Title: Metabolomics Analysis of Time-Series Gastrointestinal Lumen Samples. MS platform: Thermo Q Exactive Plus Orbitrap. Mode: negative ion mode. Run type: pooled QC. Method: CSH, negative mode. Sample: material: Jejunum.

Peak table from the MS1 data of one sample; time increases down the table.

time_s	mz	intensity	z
617	211.2257	2.7e5	-
617	135.0344	2.5e5	-
618	143.1063	4.5e5	-
618	141.0517	3.7e5	-
618	212.0960	2.5e5	-
618	141.0100	2.1e5	-
618	404.8963	1.6e5	-
619	129.0542	1.3e5	-
619	211.2277	2.0e5	-
619	212.0995	1.8e5	-
619	486.8988	1.3e5	-
620	254.9601	5.4e5	-
620	116.9709	3.7e5	-
620	316.9834	1.8e5	-
620	508.9837	1.2e5	-
620	137.0260	2.6e5	-
620	445.2203	1.7e5	-
620	278.9381	1.4e5	-
620	414.8858	1.3e5	-
621	427.0174	2.0e5	-
621	212.9265	3.0e5	-
621	522.9994	2.1e5	-
621	196.0239	1.2e5	-
622	269.2482	9.6e4	-
622	212.0517	2.5e5	-
623	387.0617	1.7e5	-
623	494.9199	1.3e5	-
623	365.2660	1.3e5	-
623	140.9851	3.4e5	-
624	508.3482	1.3e5	-
625	121.0279	1.7e5	-
625	137.0260	2.3e5	-
625	118.9680	2.1e5	-
626	139.0055	4.7e5	-
626	430.9678	1.3e5	-
626	135.0343	2.4e5	-
626	118.0283	2.0e5	-
627	384.9700	1.4e5	-
627	227.2008	1.1e5	-
627	284.9896	4.9e5	-
627	270.9743	1.1e5	-
628	137.0259	1.9e5	-
628	577.4131	1.8e5	-
629	274.9710	1.3e5	-
629	359.0302	1.3e5	-
630	820.6405	1.7e5	-
630	213.0193	1.6e5	-
631	137.0260	2.7e5	-
631	135.0343	2.6e5	-
631	156.9796	1.6e5	-
632	157.0856	1.7e5	-
632	334.1058	1.4e5	-
633	450.3136	2.1e5	-
633	619.4601	1.9e5	-
633	126.0908	1.7e5	-
633	934.7263	1.4e5	-
633	893.6783	1.3e5	-
633	379.2677	2.2e5	1
633	482.3317	2.0e5	-
633	332.9945	1.7e5	-
633	302.0877	1.4e5	-
633	417.3207	1.4e5	-
634	507.3739	3.6e5	-
634	211.2266	2.2e5	-
634	116.9270	1.8e5	-
634	445.3525	1.6e5	-
634	277.0274	1.3e5	-
635	233.9230	1.8e5	-
635	420.3218	2.2e5	-
635	220.9948	1.7e5	-
635	383.1736	1.7e5	-
635	227.2007	1.3e5	-
636	266.9622	1.4e5	-
636	141.0459	3.2e5	-
636	819.6375	2.6e5	-
636	448.9954	2.4e5	-
636	404.8962	1.5e5	-
636	336.9088	1.7e5	-
636	212.1028	1.7e5	-
636	248.9962	1.6e5	-
636	310.9014	1.2e5	-
637	362.9807	2.4e5	-
637	316.9837	2.3e5	-
637	522.9996	2.3e5	-
637	286.1107	2.0e5	-
637	418.9120	1.9e5	-
637	427.0171	1.9e5	-
637	933.7241	1.6e5	-
637	215.0808	1.4e5	-
637	705.5515	1.4e5	-
637	434.9798	1.4e5	-
637	138.0181	1.3e5	-
637	157.0104	1.3e5	-
637	465.3241	2.1e5	-
637	414.9973	1.5e5	-
637	777.5905	1.4e5	-
638	115.9191	1.9e5	-
638	394.2618	1.6e5	-
639	212.1272	1.0e6	-
639	140.9998	7.8e5	-
639	220.0191	1.2e5	-
639	212.0127	3.1e5	-
639	137.0260	2.3e5	-
640	141.0469	2.8e5	-
640	405.3029	1.7e5	-
640	486.8988	1.5e5	-
640	322.9475	1.6e5	-
641	135.0343	2.9e5	-
641	128.0031	2.1e5	-
641	217.0065	1.1e5	-
642	469.2102	1.4e5	-
642	217.0382	1.4e5	-
643	118.9679	1.7e5	-
643	358.9451	3.3e5	-
643	155.9455	1.4e5	-
643	310.9013	1.7e5	-
643	213.1327	1.5e5	-
643	246.9803	1.2e5	-
644	116.9709	4.2e5	-
644	232.9782	1.7e5	-
644	256.9561	1.4e5	-
644	508.9350	1.7e5	-
644	245.0671	1.5e5	-
645	214.0801	9.3e5	1
645	418.9662	1.7e5	-
646	135.0343	2.7e5	-
646	212.9270	2.5e5	-
646	211.2259	2.3e5	-
646	239.0948	1.8e5	-
646	171.1377	2.0e5	-
646	212.0992	2.0e5	-
646	292.8907	2.0e5	-
646	212.0517	1.8e5	-
647	140.9849	3.5e5	-
647	224.0222	2.6e5	-
647	121.0280	2.0e5	-
649	218.9625	1.2e5	-
649	140.9997	8.0e5	-
649	404.9507	1.3e5	-
650	135.0343	2.5e5	-
650	213.1352	1.8e5	-
650	494.9199	1.4e5	-
652	481.3292	4.9e5	-
652	893.6793	1.5e5	-
653	137.0259	2.5e5	-
653	138.0181	1.3e5	-
653	212.0960	2.6e5	-
653	356.2797	1.3e5	-
653	215.0812	1.2e5	-
654	215.0035	4.5e5	-
654	577.4129	3.6e5	-
654	262.0201	2.7e5	-
654	336.9089	2.1e5	-
654	778.5932	1.4e5	-
654	380.2702	1.4e5	-
654	381.0081	6.1e5	-
654	331.2664	5.9e5	-
654	368.2460	5.1e5	-
654	933.7242	3.4e5	1
654	137.0260	3.0e5	-
654	426.9322	3.0e5	-
654	405.3027	2.6e5	-
654	359.1521	2.3e5	-
654	129.0905	1.8e5	-
654	394.2619	1.8e5	-
654	240.1050	1.7e5	-
654	290.1754	1.4e5	-
655	507.3727	5.1e5	1
655	891.6771	3.8e5	1
655	469.2644	3.5e5	-
655	394.2866	3.0e5	-
655	159.1012	1.8e5	-
655	115.9191	1.8e5	-
655	434.3375	6.4e5	1
655	344.1345	5.0e5	-
655	298.1291	4.8e5	-
655	366.9925	4.0e5	-
655	819.6380	4.0e5	1
655	619.4602	3.2e5	-
655	537.0149	2.6e5	-
655	344.9294	2.5e5	-
655	370.2429	2.0e5	-
655	578.4152	1.7e5	-
655	136.9896	1.7e5	-
655	352.9770	1.6e5	-
655	403.3057	1.6e5	-
655	363.2562	1.6e5	-
655	412.9168	1.6e5	-
655	352.2118	1.5e5	-
655	278.9381	1.4e5	-
655	373.3133	1.2e5	-
656	155.0003	9.5e5	-
656	230.0480	6.0e5	-
656	163.1114	2.7e5	-
656	420.3219	2.6e5	-
656	171.1377	2.2e5	-
656	118.0282	2.1e5	-
656	417.3206	1.8e5	-
656	294.1785	1.7e5	-
656	213.1338	1.6e5	-
656	145.0856	1.1e5	-
656	284.2668	3.4e5	-
656	256.2353	3.4e5	-
656	126.0908	2.2e5	-
656	391.4253	1.2e5	-
656	391.1444	1.1e5	-
657	279.2320	1.5e5	-
657	379.2671	3.9e5	-
657	465.3241	3.1e5	-
657	212.0516	2.3e5	-
657	256.0821	2.3e5	-
657	212.0993	2.2e5	-
657	672.4150	1.9e5	-
657	274.1804	1.8e5	-
657	705.5514	1.7e5	-
657	302.0875	1.7e5	-
657	255.1528	1.6e5	-
658	449.3111	9.2e5	1
658	777.5907	2.2e5	-
658	337.2351	2.0e5	-
658	455.2490	1.7e5	-
658	316.9833	2.2e5	-
658	199.1693	1.9e5	-
658	445.3528	1.8e5	-
658	365.2660	1.6e5	-
659	148.1117	1.7e5	-
659	297.1520	1.6e5	-
659	258.0787	1.4e5	-
660	831.6561	1.3e5	-
661	497.0006	1.8e5	-
662	217.0381	1.3e5	-
662	276.9421	2.9e5	-
663	176.9823	2.6e5	-
664	212.0518	3.1e5	-
664	156.9796	1.7e5	-
664	159.9775	1.1e5	-
665	212.9291	2.5e5	-
665	227.2007	1.4e5	-
665	210.9307	1.4e5	-
666	135.0344	3.1e5	-
666	396.9296	2.3e5	-
666	409.2435	1.7e5	-
666	412.9651	1.5e5	-
666	115.9192	2.0e5	-
667	139.0055	5.9e5	-
667	212.9262	2.4e5	-
667	116.9270	1.7e5	-
667	129.0542	1.4e5	-
667	220.0190	1.8e5	-
667	877.6617	1.4e5	-
667	316.9834	2.3e5	-
668	482.3323	2.1e5	-
668	384.9700	1.5e5	-
668	304.2103	1.2e5	-
669	214.0802	9.0e5	-
669	137.0259	2.0e5	-
670	212.0959	2.5e5	-
670	143.9899	1.5e5	-
671	188.9704	1.7e5	-
671	494.9195	1.5e5	-
671	212.0505	2.3e5	-
671	445.3525	1.8e5	-
671	480.9882	1.6e5	-
671	468.9688	1.5e5	-
672	263.0118	2.6e5	-
672	330.9990	4.8e5	-
672	398.9856	2.8e5	-
672	137.0260	2.2e5	-
672	239.0949	1.8e5	-
672	300.0085	1.7e5	-
672	322.9475	1.5e5	-
673	413.0019	3.2e5	-
673	141.0217	3.1e5	-
673	139.0055	5.0e5	-
673	213.1364	1.4e5	-
674	146.0233	1.4e5	-
674	262.9265	1.3e5	-
674	291.0430	3.9e5	-
674	256.0821	1.7e5	-
674	404.9506	1.4e5	-
675	577.4133	1.9e5	-
675	440.9480	1.9e5	-
675	240.9446	1.9e5	-
675	619.4604	2.4e5	1
675	212.0995	2.2e5	-
675	439.2826	2.2e5	-
675	208.9335	1.6e5	-
676	159.9742	3.5e5	-
676	212.9262	2.5e5	-
676	211.2267	2.3e5	-
676	337.2353	1.6e5	-
677	115.9191	2.4e5	-
677	201.0243	3.1e5	-
677	135.0344	2.6e5	-
677	213.0143	1.5e5	-
678	450.3134	3.1e5	-
678	212.0450	1.1e5	-
679	212.0517	2.2e5	-
679	215.0807	1.3e5	-
679	248.9961	1.8e5	-
679	304.2099	1.3e5	-
679	334.9496	1.9e5	-
679	332.2694	1.0e5	-
680	336.9632	2.7e5	-
680	445.2201	1.9e5	-
680	579.0037	1.5e5	-
681	316.9837	1.9e5	-
681	278.9379	1.3e5	-
681	212.0135	6.4e5	-
681	217.0380	1.1e5	-
682	212.1351	3.6e5	-
682	135.0344	2.7e5	-
682	430.9678	1.7e5	-
682	892.6788	1.4e5	-
683	274.1806	1.8e5	-
684	141.0087	2.9e5	-
684	255.1529	1.3e5	-
684	777.5905	1.6e5	-
684	347.0102	1.6e5	-
685	373.0456	2.7e5	-
685	194.9875	2.4e5	-
685	819.6384	3.5e5	1
685	933.7241	3.4e5	-
686	135.0344	2.7e5	-
686	455.0489	1.5e5	-
686	118.9680	1.8e5	-
686	188.9703	1.4e5	-
686	316.9765	1.3e5	-
687	115.9192	2.0e5	-
687	564.9883	1.7e5	-
688	232.9785	1.5e5	-
688	212.1025	1.1e5	-
688	619.4602	2.0e5	-
688	508.9838	1.9e5	-
688	304.2091	1.3e5	-
688	240.1048	9.9e4	-
688	440.9965	6.8e5	-
688	358.9452	3.4e5	-
688	445.3527	1.9e5	-
688	934.7268	1.8e5	-
688	873.7033	1.6e5	-
688	365.2662	1.5e5	-
688	1001.8024	1.5e5	-
689	497.0006	2.3e5	-
689	384.9699	1.6e5	-
689	212.1062	1.2e5	-
690	140.9860	3.2e5	-
690	320.9703	1.4e5	-
690	362.9808	3.3e5	-
690	198.9742	1.7e5	-
690	213.1359	1.6e5	-
691	141.0214	2.7e5	-
691	181.0080	1.9e5	-
691	359.0303	1.5e5	-
692	305.0585	6.5e5	-
692	427.0173	2.8e5	-
692	176.9823	2.4e5	-
692	511.0162	1.6e5	-
692	522.9513	1.5e5	-
692	211.9282	1.3e5	-
693	141.0102	2.7e5	-
693	508.9352	2.0e5	-
693	212.0482	1.2e5	-
693	463.0111	2.8e5	-
693	495.0052	2.1e5	-
693	509.0200	1.5e5	-
693	416.9525	1.3e5	-
694	196.0238	1.3e5	-
694	211.2265	2.0e5	-
694	456.0159	1.3e5	-
694	348.9650	3.0e5	-
694	398.9854	2.7e5	-
694	418.9662	1.6e5	-
694	212.0991	1.5e5	-
695	256.0821	1.8e5	-
695	394.2622	1.7e5	-
695	414.9976	1.6e5	-
695	292.8903	1.5e5	-
695	412.9165	1.4e5	-
695	619.0184	1.4e5	-
695	227.2007	1.4e5	-
695	444.9835	1.3e5	-
695	238.9678	1.3e5	-
696	345.0146	4.9e5	-
696	396.9705	1.5e5	-
696	266.9622	1.6e5	-
696	198.9742	1.1e5	-
697	135.0343	2.3e5	-
697	508.3734	1.1e5	-
697	455.0124	8.5e5	-
697	537.0151	3.3e5	-
697	482.9844	1.6e5	-
698	480.9878	1.5e5	-
698	157.0105	1.2e5	-
699	232.9784	1.5e5	-
700	483.3265	1.8e5	-
700	212.0995	1.7e5	-
700	141.0517	4.7e5	-
701	469.0277	8.7e5	1
701	426.9810	3.5e5	-
